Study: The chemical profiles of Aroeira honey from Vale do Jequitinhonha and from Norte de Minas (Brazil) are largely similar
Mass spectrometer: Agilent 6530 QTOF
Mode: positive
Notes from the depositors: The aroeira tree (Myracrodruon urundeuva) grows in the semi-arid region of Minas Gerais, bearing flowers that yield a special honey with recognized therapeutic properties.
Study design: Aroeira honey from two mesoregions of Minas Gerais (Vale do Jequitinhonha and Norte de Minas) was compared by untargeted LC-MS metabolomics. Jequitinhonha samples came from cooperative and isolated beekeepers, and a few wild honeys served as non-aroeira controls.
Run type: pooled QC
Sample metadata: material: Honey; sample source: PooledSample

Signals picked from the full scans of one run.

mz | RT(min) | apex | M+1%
207.137 | 11.05 | 1.4e3 | -
441.805 | 11.05 | 1.2e3 | -
225.145 | 11.06 | 1.2e3 | -
185.071 | 11.06 | 1.2e3 | -
289.124 | 11.06 | 1.1e3 | -
203.047 | 11.07 | 3.6e3 | -
209.109 | 11.07 | 3.1e3 | -
147.079 | 11.07 | 2.2e3 | -
249.042 | 11.07 | 1.4e3 | -
363.117 | 11.07 | 1.1e3 | -
323.139 | 11.08 | 5.0e3 | 23
245.090 | 11.08 | 4.5e3 | -
344.145 | 11.08 | 2.4e3 | -
309.127 | 11.08 | 1.1e3 | -
227.116 | 11.09 | 3.2e3 | -
247.085 | 11.10 | 2.4e3 | -
287.055 | 11.10 | 1.5e3 | -
127.037 | 11.10 | 1.4e3 | -
482.262 | 11.10 | 1.3e3 | -
201.119 | 11.10 | 1.1e3 | -
345.152 | 11.10 | 3.9e3 | 25
329.166 | 11.10 | 1.7e3 | -
228.063 | 11.10 | 1.7e3 | -
263.126 | 11.10 | 1.3e3 | -
307.112 | 11.10 | 1.2e3 | -
365.113 | 11.11 | 4.0e3 | 34
121.062 | 11.11 | 2.6e3 | -
303.145 | 11.11 | 1.4e3 | -
163.113 | 11.11 | 1.3e3 | -
221.045 | 11.11 | 1.2e3 | -
150.125 | 11.11 | 1.1e3 | -
387.097 | 11.12 | 3.1e3 | -
203.079 | 11.12 | 1.4e3 | -
349.184 | 11.12 | 1.1e3 | -
370.148 | 11.13 | 1.8e3 | -
401.114 | 11.13 | 1.8e3 | -
407.125 | 11.13 | 1.5e3 | -
391.129 | 11.13 | 1.4e3 | -
403.127 | 11.13 | 1.2e3 | -
111.010 | 11.13 | 1.1e3 | -
121.101 | 11.13 | 1.1e3 | -
285.129 | 11.14 | 3.1e3 | -
309.131 | 11.14 | 1.9e3 | -
201.076 | 11.14 | 1.9e3 | -
221.087 | 11.14 | 1.7e3 | -
217.049 | 11.14 | 1.6e3 | -
201.080 | 11.15 | 1.7e3 | -
160.073 | 11.15 | 1.1e3 | -
126.965 | 11.15 | 1.1e3 | -
305.099 | 11.15 | 1.1e3 | -
327.142 | 11.15 | 1.9e3 | -
287.143 | 11.15 | 1.9e3 | -
245.135 | 11.15 | 1.4e3 | -
163.060 | 11.15 | 1.3e3 | -
305.155 | 11.15 | 1.1e3 | -
365.105 | 11.16 | 1.7e3 | -
120.043 | 11.16 | 1.3e3 | -
657.365 | 11.17 | 3.5e3 | 38
137.095 | 11.17 | 2.8e3 | -
135.080 | 11.17 | 2.0e3 | -
420.200 | 11.17 | 1.8e3 | -
162.055 | 11.17 | 1.5e3 | -
348.161 | 11.17 | 1.5e3 | -
271.149 | 11.17 | 1.3e3 | -
149.130 | 11.17 | 1.3e3 | -
105.032 | 11.17 | 1.2e3 | -
148.039 | 11.17 | 1.1e3 | -
158.058 | 11.17 | 1.1e3 | -
340.176 | 11.18 | 3.7e3 | 33
133.100 | 11.18 | 2.6e3 | -
148.037 | 11.18 | 1.6e3 | -
401.179 | 11.18 | 1.6e3 | -
151.074 | 11.18 | 1.4e3 | -
186.117 | 11.18 | 1.4e3 | -
335.147 | 11.18 | 1.3e3 | -
348.127 | 11.18 | 1.3e3 | -
133.049 | 11.18 | 1.2e3 | -
325.117 | 11.18 | 1.1e3 | -
449.199 | 11.19 | 4.9e3 | 30
321.128 | 11.19 | 3.2e3 | -
123.115 | 11.19 | 2.9e3 | -
161.059 | 11.19 | 1.8e3 | -
169.121 | 11.19 | 1.5e3 | -
415.127 | 11.19 | 1.4e3 | -
315.153 | 11.19 | 1.4e3 | -
553.282 | 11.20 | 5.0e3 | 28
362.217 | 11.20 | 4.6e3 | 27
151.110 | 11.20 | 3.6e3 | -
347.203 | 11.20 | 1.4e3 | -
548.327 | 11.20 | 1.4e3 | -
160.078 | 11.20 | 1.1e3 | -
335.096 | 11.21 | 2.7e3 | -
251.088 | 11.21 | 2.5e3 | -
294.128 | 11.21 | 2.4e3 | -
331.175 | 11.21 | 1.7e3 | -
445.175 | 11.21 | 1.6e3 | -
229.139 | 11.21 | 1.4e3 | -
269.135 | 11.21 | 1.3e3 | -
517.221 | 11.21 | 1.1e3 | -
248.091 | 11.21 | 2.2e3 | -
305.062 | 11.21 | 1.9e3 | -
201.124 | 11.21 | 1.4e3 | -
153.091 | 11.21 | 1.3e3 | -
118.916 | 11.22 | 2.5e3 | -
459.164 | 11.22 | 2.3e3 | 30
347.168 | 11.22 | 2.0e3 | -
182.189 | 11.22 | 1.8e3 | -
121.099 | 11.22 | 1.8e3 | -
201.121 | 11.22 | 1.7e3 | -
285.132 | 11.22 | 1.5e3 | -
311.143 | 11.22 | 1.3e3 | -
127.072 | 11.22 | 1.2e3 | -
160.990 | 11.23 | 5.1e3 | -
139.074 | 11.23 | 1.5e3 | -
312.120 | 11.23 | 1.5e3 | -
265.141 | 11.23 | 1.5e3 | -
271.112 | 11.23 | 1.2e3 | -
317.156 | 11.23 | 1.2e3 | -
209.152 | 11.24 | 3.6e3 | -
459.223 | 11.24 | 3.6e3 | 29
483.176 | 11.24 | 3.1e3 | 34
329.167 | 11.24 | 2.0e3 | -
363.112 | 11.24 | 1.4e3 | -
245.077 | 11.24 | 1.4e3 | -
299.140 | 11.25 | 3.9e3 | -
165.127 | 11.25 | 2.1e3 | -
109.065 | 11.25 | 1.7e3 | -
114.090 | 11.25 | 1.6e3 | -
313.168 | 11.25 | 1.5e3 | -
307.111 | 11.25 | 1.3e3 | -
243.119 | 11.25 | 1.3e3 | -
391.283 | 11.26 | 2.1e3 | -
105.034 | 11.26 | 1.5e3 | -
348.086 | 11.26 | 1.2e3 | -
109.026 | 11.26 | 1.2e3 | -
221.010 | 11.26 | 1.1e3 | -
371.167 | 11.26 | 2.9e3 | -
287.148 | 11.26 | 1.8e3 | -
279.160 | 11.26 | 1.8e3 | -
943.993 | 11.26 | 1.3e3 | -
247.130 | 11.27 | 2.8e3 | -
351.141 | 11.27 | 1.1e3 | -
251.090 | 11.27 | 1.1e3 | -
139.110 | 11.28 | 1.9e3 | -
265.024 | 11.28 | 1.5e3 | -
217.102 | 11.28 | 1.1e3 | -
161.095 | 11.28 | 1.1e3 | -
489.162 | 11.28 | 1.1e3 | -
144.044 | 11.29 | 2.6e3 | -
239.124 | 11.29 | 2.4e3 | -
391.170 | 11.29 | 1.2e3 | -
118.064 | 11.30 | 2.2e3 | -
446.170 | 11.30 | 1.9e3 | -
100.930 | 11.30 | 1.4e3 | -
109.100 | 11.31 | 3.9e3 | -
253.104 | 11.31 | 2.0e3 | -
211.066 | 11.31 | 1.4e3 | -
195.095 | 11.31 | 1.4e3 | -
253.138 | 11.31 | 1.3e3 | -
923.014 | 11.32 | 2.7e3 | -
254.076 | 11.33 | 1.9e3 | -
200.105 | 11.33 | 1.4e3 | -
211.128 | 11.33 | 1.4e3 | -
149.092 | 11.33 | 1.3e3 | -
167.033 | 11.33 | 1.2e3 | -
186.090 | 11.33 | 1.1e3 | -
397.149 | 11.33 | 1.1e3 | -
111.085 | 11.33 | 1.1e3 | -
273.097 | 11.34 | 1.8e3 | -
307.115 | 11.34 | 1.5e3 | -
128.141 | 11.34 | 1.4e3 | -
417.205 | 11.34 | 1.2e3 | -
136.073 | 11.34 | 1.1e3 | -
401.205 | 11.35 | 4.3e3 | 31
267.118 | 11.35 | 3.7e3 | -
271.150 | 11.35 | 1.9e3 | -
153.128 | 11.35 | 1.8e3 | -
279.157 | 11.35 | 1.6e3 | -
150.126 | 11.35 | 1.3e3 | -
417.144 | 11.35 | 1.3e3 | -
141.089 | 11.35 | 1.2e3 | -
331.112 | 11.36 | 1.3e3 | -
108.078 | 11.37 | 2.6e3 | -
247.089 | 11.37 | 1.4e3 | -
362.190 | 11.37 | 3.9e3 | 27
701.392 | 11.37 | 1.9e3 | -
370.171 | 11.37 | 1.7e3 | -
331.107 | 11.37 | 1.5e3 | -
111.089 | 11.37 | 1.3e3 | -
195.063 | 11.37 | 1.2e3 | -
299.105 | 11.37 | 1.2e3 | -
124.990 | 11.37 | 1.1e3 | -
329.167 | 11.38 | 2.6e3 | -
359.182 | 11.38 | 1.3e3 | -
303.147 | 11.38 | 1.3e3 | -
352.095 | 11.38 | 1.2e3 | -
420.200 | 11.39 | 2.5e3 | -
240.992 | 11.39 | 1.4e3 | -
341.155 | 11.39 | 1.0e3 | -
227.012 | 11.40 | 2.2e3 | -
